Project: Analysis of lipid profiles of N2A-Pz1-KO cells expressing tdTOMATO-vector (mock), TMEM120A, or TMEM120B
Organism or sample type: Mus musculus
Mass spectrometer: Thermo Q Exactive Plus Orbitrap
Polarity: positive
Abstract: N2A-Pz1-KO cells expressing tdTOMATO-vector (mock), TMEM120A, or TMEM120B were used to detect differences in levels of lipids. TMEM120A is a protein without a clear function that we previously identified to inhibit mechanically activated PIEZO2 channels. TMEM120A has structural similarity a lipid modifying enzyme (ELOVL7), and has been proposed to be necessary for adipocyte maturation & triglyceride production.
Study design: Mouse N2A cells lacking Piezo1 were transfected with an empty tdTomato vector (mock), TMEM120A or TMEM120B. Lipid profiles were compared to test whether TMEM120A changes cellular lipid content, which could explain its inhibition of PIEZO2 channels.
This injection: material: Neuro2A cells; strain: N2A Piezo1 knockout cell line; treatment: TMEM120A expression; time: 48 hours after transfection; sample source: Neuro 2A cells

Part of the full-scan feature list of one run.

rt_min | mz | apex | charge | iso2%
12.31 | 362.3045 | 2.0e6 | - | -
12.32 | 326.3411 | 1.1e6 | 1 | -
12.36 | 441.2967 | 2.2e6 | - | -
12.36 | 734.4954 | 9.6e5 | - | -
12.40 | 852.5581 | 1.3e6 | - | -
12.41 | 350.3022 | 2.3e6 | 1 | -
12.42 | 876.5581 | 1.2e6 | 1 | -
12.42 | 692.9180 | 1.2e6 | 2 | -
12.43 | 765.5455 | 1.6e6 | 1 | -
12.47 | 328.3203 | 1.7e7 | 1 | -
12.47 | 764.5421 | 3.5e6 | - | -
12.47 | 640.5863 | 9.1e5 | 1 | -
12.48 | 419.3148 | 1.2e7 | 1 | 4
12.48 | 638.4744 | 9.1e5 | 1 | -
12.49 | 506.4197 | 4.8e6 | 1 | 7
12.49 | 492.4039 | 9.7e5 | - | -
12.49 | 464.3727 | 1.6e6 | 1 | -
12.49 | 907.5289 | 1.2e6 | 1 | 14
12.51 | 520.4353 | 2.8e6 | 1 | 7
12.52 | 902.5736 | 4.2e6 | 1 | -
12.53 | 675.5423 | 4.1e6 | 1 | -
12.53 | 625.5179 | 1.5e6 | - | -
12.56 | 759.5860 | 2.3e6 | - | -
12.56 | 594.4718 | 2.1e6 | 1 | -
12.56 | 570.5462 | 1.5e6 | 1 | -
12.58 | 780.5368 | 2.6e6 | 1 | 12
12.58 | 397.3821 | 1.4e6 | 1 | 5
12.59 | 678.5054 | 2.3e7 | 1 | 9
12.59 | 700.4873 | 2.1e6 | 1 | 8
12.59 | 339.2886 | 1.8e6 | 1 | 3
12.59 | 353.3406 | 1.1e6 | 1 | -
12.59 | 760.5894 | 9.8e5 | - | -
12.60 | 523.5997 | 1.5e6 | 1 | -
12.62 | 608.4638 | 4.3e6 | 1 | 7
12.62 | 522.5963 | 3.8e6 | - | -
12.65 | 775.5468 | 1.8e6 | 1 | 14
12.65 | 797.5285 | 1.3e6 | 1 | -
12.65 | 666.6019 | 1.0e6 | 1 | 12
12.66 | 792.5733 | 2.9e6 | 1 | -
12.66 | 757.5362 | 1.0e6 | 1 | 11
12.69 | 854.5735 | 3.0e6 | - | -
12.69 | 878.5738 | 1.1e6 | 1 | -
12.70 | 859.5288 | 1.0e6 | 1 | -
12.72 | 342.3358 | 3.1e6 | - | -
12.72 | 855.5769 | 1.6e6 | 1 | 5
12.73 | 701.5577 | 1.0e7 | 1 | -
12.73 | 364.3201 | 9.6e5 | 1 | -
12.76 | 703.5640 | 9.9e5 | - | -
12.78 | 340.3566 | 2.3e6 | 1 | 3
12.78 | 726.5027 | 1.4e6 | - | -
12.78 | 806.5525 | 1.4e6 | 1 | -
12.78 | 749.5312 | 1.3e6 | - | -
12.79 | 880.5892 | 1.0e7 | 1 | 15
12.79 | 577.5179 | 4.4e6 | 1 | 9
12.79 | 885.5446 | 2.4e6 | 1 | -
12.80 | 704.5209 | 3.5e7 | 1 | 10
12.80 | 766.5575 | 4.9e6 | - | -
12.80 | 863.5627 | 4.0e6 | 1 | 16
12.80 | 784.5084 | 9.2e5 | 1 | -
12.82 | 762.5263 | 9.5e6 | 1 | 10
12.82 | 689.5578 | 5.8e6 | 1 | 9
12.82 | 750.5626 | 1.1e6 | - | -
12.82 | 801.5961 | 9.0e5 | - | -
12.83 | 767.5609 | 2.3e6 | - | -
12.85 | 603.5335 | 6.2e6 | 1 | 11
12.86 | 904.5890 | 1.7e7 | 1 | -
12.86 | 627.5334 | 7.1e6 | 1 | 11
12.86 | 887.5628 | 5.8e6 | 1 | -
12.86 | 429.3718 | 4.9e6 | 1 | 5
12.86 | 706.9332 | 1.4e6 | 2 | -
12.87 | 692.5214 | 2.7e6 | 1 | 11
12.87 | 909.5442 | 2.6e6 | 1 | 13
12.90 | 754.5366 | 2.7e6 | 1 | 10
12.91 | 554.4405 | 1.4e6 | 1 | -
12.92 | 836.5418 | 7.1e6 | 1 | -
12.93 | 638.6069 | 1.8e6 | 1 | 12
12.93 | 568.4562 | 2.6e6 | 1 | 7
12.93 | 930.6049 | 1.2e6 | 1 | -
12.94 | 730.5364 | 2.2e7 | 1 | 11
12.94 | 788.5419 | 5.2e6 | 1 | 13
12.94 | 812.5420 | 2.6e6 | - | -
12.94 | 668.6175 | 1.9e6 | 1 | 11
12.94 | 664.5263 | 1.8e6 | 1 | -
12.94 | 551.5024 | 1.2e6 | 1 | -
12.97 | 569.5605 | 6.6e6 | 1 | 8
12.97 | 809.5714 | 4.6e6 | - | -
12.97 | 666.5056 | 2.6e6 | - | -
12.97 | 813.5452 | 1.3e6 | - | -
13.00 | 667.5090 | 1.0e6 | - | -
13.00 | 804.5521 | 9.6e5 | 1 | -
13.00 | 538.5185 | 1.1e6 | 1 | -
13.01 | 534.4508 | 1.9e6 | 1 | 8
13.03 | 447.3459 | 6.2e6 | 1 | 4
13.03 | 839.5611 | 3.0e6 | - | -
13.03 | 548.4665 | 1.4e6 | 1 | -
13.06 | 718.5362 | 4.1e6 | 1 | 12
13.06 | 703.5739 | 1.1e8 | 1 | 11
13.06 | 808.5680 | 1.0e7 | - | -
13.06 | 838.5576 | 5.3e6 | - | -
13.06 | 550.6275 | 4.0e6 | 1 | 9
13.06 | 725.5548 | 4.0e6 | 1 | 12
13.06 | 694.6336 | 1.1e6 | 1 | 16
13.06 | 748.5469 | 9.9e5 | - | -
13.07 | 690.5424 | 1.5e6 | 1 | -
13.07 | 810.5744 | 1.3e6 | 1 | -
13.11 | 906.6047 | 6.6e6 | 1 | -
13.11 | 629.5492 | 3.4e6 | 1 | 12
13.12 | 889.5787 | 2.5e6 | 1 | -
13.13 | 728.5184 | 4.1e6 | 1 | -
13.14 | 706.5366 | 1.3e8 | 1 | 10
13.14 | 882.6048 | 7.2e6 | 1 | 16
13.14 | 834.5837 | 2.7e6 | - | -
13.14 | 606.5526 | 2.6e6 | - | -
13.15 | 766.5938 | 8.4e6 | 1 | 13
13.15 | 865.5782 | 3.7e6 | 1 | 16
13.15 | 814.5579 | 2.4e6 | 1 | -
13.15 | 744.5519 | 2.1e6 | 1 | 14
13.16 | 756.5522 | 5.5e6 | 1 | 12
13.17 | 738.6448 | 1.1e7 | 1 | 12
13.17 | 835.5871 | 1.4e6 | - | -
13.19 | 605.5492 | 6.2e6 | - | -
13.19 | 700.5714 | 1.8e6 | 1 | 12
13.20 | 636.4949 | 1.2e6 | 1 | 14
13.21 | 790.5574 | 2.2e7 | 1 | 14
13.21 | 738.5046 | 1.1e6 | - | -
13.23 | 742.5361 | 9.1e5 | - | -
13.24 | 794.5885 | 3.6e6 | 1 | 15
13.25 | 729.5896 | 3.4e6 | 1 | -
13.25 | 840.5735 | 2.3e6 | - | -
13.25 | 721.4518 | 1.3e6 | 2 | -
13.26 | 354.3722 | 1.7e6 | 1 | -
13.27 | 841.5767 | 1.2e6 | 1 | 8
13.28 | 891.5940 | 2.2e6 | 1 | -
13.28 | 909.6239 | 2.2e6 | 1 | -
13.29 | 732.5525 | 2.5e8 | 1 | 11
13.29 | 792.6092 | 4.8e6 | 1 | -
13.29 | 720.9497 | 1.3e6 | - | -
13.30 | 754.5339 | 7.6e6 | 1 | -
13.30 | 743.5419 | 1.1e6 | 2 | -
13.32 | 908.6205 | 4.3e6 | - | -
13.32 | 631.5649 | 2.7e6 | 1 | -
13.32 | 705.5905 | 1.5e6 | - | -
13.32 | 666.6381 | 1.3e6 | 1 | -
13.33 | 717.5896 | 1.6e6 | 1 | -
13.33 | 755.2542 | 1.2e6 | 1 | -
13.33 | 792.3260 | 1.2e6 | 1 | -
13.34 | 732.2698 | 2.8e7 | 1 | 5
13.34 | 806.5674 | 6.2e6 | 1 | -
13.34 | 733.9563 | 1.3e6 | 2 | -
13.34 | 696.6487 | 1.0e6 | 1 | 17
13.35 | 749.2953 | 1.1e7 | 1 | -
13.37 | 754.2507 | 4.1e6 | - | -
13.37 | 816.5732 | 2.5e6 | - | -
13.37 | 784.5729 | 2.1e6 | 1 | -
13.40 | 780.5498 | 4.5e6 | 1 | -
13.40 | 690.5057 | 3.7e6 | 1 | -
13.41 | 782.5676 | 2.0e7 | - | -
13.41 | 536.5029 | 1.6e6 | - | -
13.41 | 694.5374 | 1.2e6 | - | -
13.42 | 817.5763 | 1.4e6 | - | -
13.44 | 720.5530 | 5.6e6 | 1 | -
13.44 | 758.5675 | 1.2e8 | 1 | -
13.44 | 783.5710 | 9.8e6 | - | -
13.44 | 764.5203 | 3.4e6 | - | -
13.44 | 761.5766 | 3.0e6 | - | -
13.45 | 714.5397 | 9.1e5 | 1 | -
13.46 | 766.5721 | 1.2e6 | 1 | 14
13.46 | 819.6285 | 9.1e5 | - | -
13.48 | 692.5576 | 3.0e7 | 1 | 9
13.48 | 716.5215 | 7.0e6 | 1 | -
13.48 | 752.6057 | 3.3e6 | - | -
13.48 | 765.5237 | 1.6e6 | 1 | -
13.49 | 753.6117 | 4.8e7 | 1 | 11
13.49 | 808.5833 | 1.9e7 | 1 | 14
13.49 | 746.5680 | 1.9e7 | 1 | 11
13.49 | 740.5210 | 7.4e6 | 1 | 10
13.49 | 832.5833 | 4.3e6 | 1 | -
13.49 | 818.6252 | 1.7e6 | - | -
13.49 | 776.5782 | 1.4e6 | - | -
13.51 | 775.5932 | 1.4e6 | - | -
13.51 | 742.5735 | 1.2e6 | 1 | -
13.51 | 802.3467 | 1.0e6 | 1 | -
13.52 | 836.5993 | 3.9e6 | 1 | 16
13.52 | 368.3879 | 1.9e6 | 1 | -
13.54 | 784.5832 | 3.1e7 | 1 | 13
13.54 | 731.6051 | 1.2e7 | 1 | 12
13.54 | 660.3068 | 3.5e6 | 1 | 5
13.54 | 369.3508 | 2.8e6 | 1 | -
13.54 | 677.3335 | 1.4e6 | - | -
13.55 | 718.5734 | 6.7e7 | 1 | 11
13.55 | 790.5364 | 3.4e6 | 1 | 13
13.55 | 746.2845 | 1.7e6 | - | -
13.57 | 834.5989 | 3.3e6 | - | -
13.57 | 854.2440 | 1.9e6 | 1 | -
13.57 | 711.5656 | 1.1e6 | 1 | -
13.57 | 740.5547 | 1.8e6 | 1 | -
13.58 | 832.2620 | 1.1e7 | 1 | 5
13.58 | 849.2886 | 5.1e6 | 1 | 6
13.59 | 734.5680 | 1.2e8 | 1 | 12
13.59 | 772.5830 | 9.4e6 | 1 | 13
13.59 | 756.5501 | 3.8e6 | 1 | -
13.59 | 835.6025 | 1.8e6 | - | -
13.60 | 794.6248 | 3.2e7 | 1 | 13
13.60 | 766.5360 | 1.0e7 | 1 | 13
13.60 | 792.5880 | 2.5e6 | 1 | -
13.60 | 816.6069 | 1.7e6 | 1 | -
13.61 | 734.9650 | 1.7e6 | 2 | -
13.61 | 676.5261 | 1.4e6 | 1 | -
13.62 | 818.5887 | 2.1e6 | 1 | -
13.65 | 772.0750 | 1.7e6 | 1 | -
13.67 | 768.5877 | 6.6e6 | 1 | 14
13.67 | 757.6210 | 1.9e6 | 1 | -
13.67 | 706.5728 | 1.5e6 | - | -
13.67 | 844.6046 | 9.8e5 | 1 | -
13.68 | 744.5890 | 2.0e7 | 1 | 12
13.68 | 520.5077 | 1.8e6 | 1 | -
13.68 | 771.5733 | 1.7e6 | - | -
13.69 | 760.5834 | 4.7e8 | 1 | 12
13.69 | 820.6404 | 1.2e7 | 1 | 13
13.70 | 750.5431 | 1.3e6 | 1 | -
13.70 | 538.5184 | 8.9e6 | 1 | 8
13.70 | 742.5374 | 2.5e6 | - | -
13.72 | 530.4770 | 1.1e6 | 1 | -
13.73 | 794.6037 | 4.1e6 | 1 | 18
13.73 | 847.6884 | 1.4e6 | 1 | 20
13.74 | 743.5410 | 1.1e6 | - | -
13.75 | 820.3573 | 1.3e7 | 1 | 7
13.76 | 761.3030 | 1.3e8 | - | -
13.76 | 861.7035 | 2.7e6 | 1 | -
13.76 | 610.1829 | 2.1e6 | 1 | -
13.76 | 846.6561 | 1.7e6 | - | -
13.76 | 822.6187 | 9.2e5 | - | -
13.77 | 726.5422 | 3.9e6 | - | -
13.77 | 732.5891 | 3.9e6 | 1 | -
13.77 | 812.6056 | 1.5e6 | - | -
13.77 | 887.7186 | 1.3e6 | 1 | -
13.78 | 763.3091 | 2.4e6 | 1 | -
13.78 | 784.2885 | 1.5e6 | - | -
13.79 | 777.3262 | 1.9e8 | 1 | 5
13.79 | 798.2546 | 1.1e6 | 3 | -
13.81 | 760.3009 | 4.1e8 | - | -
13.81 | 786.5984 | 1.8e8 | 1 | -
13.81 | 782.2815 | 2.4e7 | 1 | -
13.81 | 762.3060 | 2.1e7 | - | -
13.81 | 718.5372 | 1.2e7 | 1 | -
13.81 | 789.6077 | 5.1e6 | 1 | -
13.81 | 727.5458 | 1.7e6 | - | -
13.82 | 810.5990 | 1.1e7 | 1 | -
13.82 | 748.5850 | 2.6e6 | 1 | -
13.82 | 702.5424 | 1.6e6 | - | -
13.82 | 932.2563 | 1.1e6 | 1 | -
13.83 | 780.3360 | 1.1e6 | - | -
13.83 | 794.5564 | 1.0e6 | - | -
13.85 | 720.5442 | 1.3e6 | - | -
13.86 | 793.5552 | 4.3e6 | - | -
13.86 | 805.3580 | 1.4e6 | 1 | -
13.86 | 556.4928 | 1.3e6 | 1 | -
13.87 | 758.6051 | 1.6e6 | - | -
13.89 | 720.5889 | 6.2e7 | 1 | 10
13.89 | 744.5531 | 1.7e7 | 1 | -
13.89 | 774.5991 | 1.1e7 | 1 | -
13.89 | 770.6045 | 6.2e6 | - | -
13.89 | 792.5517 | 8.1e6 | - | -
13.89 | 837.6184 | 2.1e6 | - | -
13.89 | 742.5717 | 1.7e6 | - | -
13.90 | 753.5612 | 1.4e6 | 1 | -
13.90 | 723.5987 | 1.2e6 | - | -
13.91 | 771.6076 | 3.0e6 | - | -
13.91 | 788.3309 | 2.4e6 | 1 | -
13.93 | 768.5521 | 2.1e7 | 1 | -
13.94 | 582.5083 | 1.0e6 | - | -
13.94 | 537.5345 | 9.6e5 | - | -
13.95 | 540.5343 | 1.4e6 | 1 | -
13.96 | 877.3201 | 4.7e7 | 1 | 6
13.96 | 812.6150 | 1.3e7 | 1 | -
13.96 | 800.6144 | 5.0e6 | - | -
13.96 | 920.3510 | 3.6e6 | 1 | -
13.96 | 746.6048 | 2.0e8 | 1 | 12
13.96 | 860.2934 | 9.8e7 | 1 | 6
13.96 | 794.5680 | 5.9e6 | 1 | -
13.96 | 836.6150 | 4.3e6 | - | -
13.96 | 846.6204 | 1.5e6 | - | -
13.97 | 882.2753 | 7.6e6 | 1 | -
13.97 | 759.6362 | 5.9e6 | 1 | 13
13.97 | 526.5381 | 3.4e6 | 1 | -
13.98 | 801.6179 | 2.4e6 | - | -
13.98 | 684.2017 | 1.1e6 | - | -
14.00 | 763.6029 | 1.7e7 | - | -
14.00 | 525.5346 | 9.3e6 | - | -
14.00 | 626.6549 | 1.0e6 | 1 | -
14.02 | 762.5995 | 3.6e7 | - | -
14.02 | 764.6050 | 4.8e6 | - | -
14.02 | 728.5581 | 2.1e6 | 1 | -
14.02 | 847.6235 | 1.1e6 | - | -
14.03 | 772.6200 | 5.1e7 | 1 | 13
14.03 | 797.6228 | 2.3e6 | 1 | -
14.03 | 734.6048 | 1.6e6 | - | -
14.03 | 820.6196 | 1.1e6 | - | -
14.04 | 704.5577 | 9.8e6 | 1 | 10
14.04 | 822.6563 | 8.4e6 | 1 | 15
14.05 | 311.3301 | 1.0e6 | 1 | -
14.05 | 792.6266 | 9.7e5 | - | -
14.06 | 796.6195 | 4.7e6 | - | -
14.07 | 788.6147 | 2.3e8 | - | -
14.07 | 751.5606 | 9.8e6 | - | -
14.07 | 685.4343 | 1.5e6 | - | -
14.08 | 764.5728 | 2.8e7 | 1 | 16
14.08 | 785.6519 | 3.8e6 | - | -
14.08 | 663.4525 | 4.9e7 | - | -
14.08 | 680.4790 | 1.3e7 | 1 | -
14.08 | 791.6238 | 6.2e6 | - | -
14.08 | 665.4591 | 5.6e6 | 1 | 4
14.08 | 849.6755 | 1.5e6 | - | -
14.09 | 839.6339 | 1.4e6 | - | -
14.10 | 750.5572 | 1.8e7 | - | -
14.10 | 752.5608 | 2.8e6 | - | -
14.11 | 789.6178 | 1.1e8 | 1 | -
14.11 | 664.4559 | 2.3e7 | - | -
14.12 | 770.5687 | 6.8e6 | - | -
14.12 | 708.5104 | 1.7e6 | 1 | -
14.12 | 682.4856 | 1.4e6 | - | -
14.13 | 848.6722 | 3.0e6 | - | -
14.13 | 978.3172 | 2.3e6 | - | -
14.13 | 812.6701 | 2.1e6 | - | -
14.13 | 566.5498 | 1.6e6 | 1 | -
14.13 | 736.5419 | 1.4e6 | 1 | -
14.14 | 754.5733 | 6.1e6 | 1 | 13
14.14 | 786.6549 | 2.1e6 | - | -
14.15 | 558.5084 | 7.4e6 | - | -
14.15 | 814.6302 | 5.1e7 | 1 | -
14.15 | 746.5692 | 2.9e7 | - | -
14.15 | 960.2870 | 1.2e7 | 1 | -
14.15 | 977.3138 | 6.0e6 | - | -
14.15 | 730.5736 | 5.7e6 | - | -
14.15 | 760.6201 | 4.9e6 | 1 | -
14.15 | 811.6670 | 3.9e6 | - | -
14.15 | 771.5718 | 3.7e6 | - | -
14.15 | 838.6310 | 2.3e6 | - | -
14.15 | 778.5733 | 1.3e6 | - | -
14.18 | 731.5770 | 2.9e6 | 1 | 4
14.18 | 523.4715 | 1.5e6 | - | -
14.19 | 559.5118 | 2.5e6 | 1 | 4
14.20 | 797.5869 | 2.0e6 | - | -
14.20 | 817.6396 | 1.3e6 | - | -
14.20 | 822.6355 | 1.2e6 | - | -
14.21 | 747.5723 | 1.2e7 | 1 | -
14.21 | 982.2691 | 1.0e6 | - | -
14.21 | 780.5893 | 1.7e6 | - | -
14.23 | 796.5837 | 3.7e6 | - | -
14.24 | 748.6202 | 4.9e7 | 1 | 11
14.24 | 584.5240 | 9.6e6 | 1 | 7
14.24 | 786.6357 | 1.0e6 | 1 | -
14.24 | 549.4871 | 1.0e6 | - | -
14.25 | 802.6304 | 3.3e6 | - | -
14.25 | 798.6359 | 3.3e6 | 1 | -
14.27 | 799.6667 | 1.5e6 | - | -
14.27 | 1060.2808 | 1.3e6 | 1 | -
14.28 | 772.5847 | 5.0e6 | 1 | -
14.28 | 840.6463 | 3.0e6 | - | -
14.28 | 803.6338 | 1.8e6 | - | -
14.29 | 874.6516 | 1.9e6 | - | -
14.30 | 751.6298 | 1.0e6 | - | -
14.31 | 841.6495 | 1.7e6 | - | -
14.32 | 634.5396 | 1.1e6 | - | -
14.32 | 875.6550 | 9.8e5 | - | -
14.33 | 774.6359 | 9.2e7 | 1 | 13
14.33 | 706.5741 | 1.2e6 | - | -
14.34 | 610.5395 | 6.9e6 | 1 | -
14.34 | 756.5898 | 2.5e6 | 1 | -
14.36 | 791.6348 | 2.9e6 | - | -
14.36 | 828.6458 | 1.2e6 | - | -
14.37 | 787.6673 | 1.0e7 | 1 | 13
14.37 | 733.5926 | 6.4e6 | 1 | -
14.37 | 850.6880 | 1.1e6 | 1 | 20
14.38 | 605.5836 | 5.6e6 | - | -
14.38 | 782.6047 | 1.1e6 | - | -
14.40 | 732.5892 | 1.4e7 | - | -
14.40 | 798.6002 | 1.2e6 | 1 | -
14.40 | 800.6514 | 8.6e6 | 1 | -
14.40 | 790.6311 | 5.1e6 | - | -
14.40 | 660.5552 | 2.8e6 | 1 | 11
14.40 | 784.6647 | 1.0e6 | - | -
14.41 | 813.6830 | 2.0e7 | 1 | -
14.41 | 606.5871 | 2.3e6 | 1 | -
14.45 | 816.6460 | 3.4e7 | 1 | 14
14.45 | 636.5553 | 2.9e6 | 1 | 11
14.45 | 647.6006 | 1.5e6 | - | -
14.47 | 646.5972 | 3.2e6 | - | -
14.47 | 758.6051 | 3.0e6 | 1 | -
14.47 | 594.5812 | 2.1e6 | 1 | 8
14.47 | 569.5132 | 9.9e5 | - | -
14.50 | 774.6009 | 2.2e6 | 1 | 11
14.50 | 788.6514 | 1.8e6 | 1 | -
14.50 | 591.4951 | 1.5e6 | - | -
14.50 | 651.5524 | 1.2e6 | - | -
14.51 | 586.5398 | 2.4e7 | 1 | 9
14.51 | 842.6617 | 1.2e7 | 1 | -
14.51 | 551.5029 | 4.2e6 | 1 | 7
14.51 | 313.2731 | 2.9e6 | - | -
14.51 | 509.4923 | 1.3e6 | 1 | -
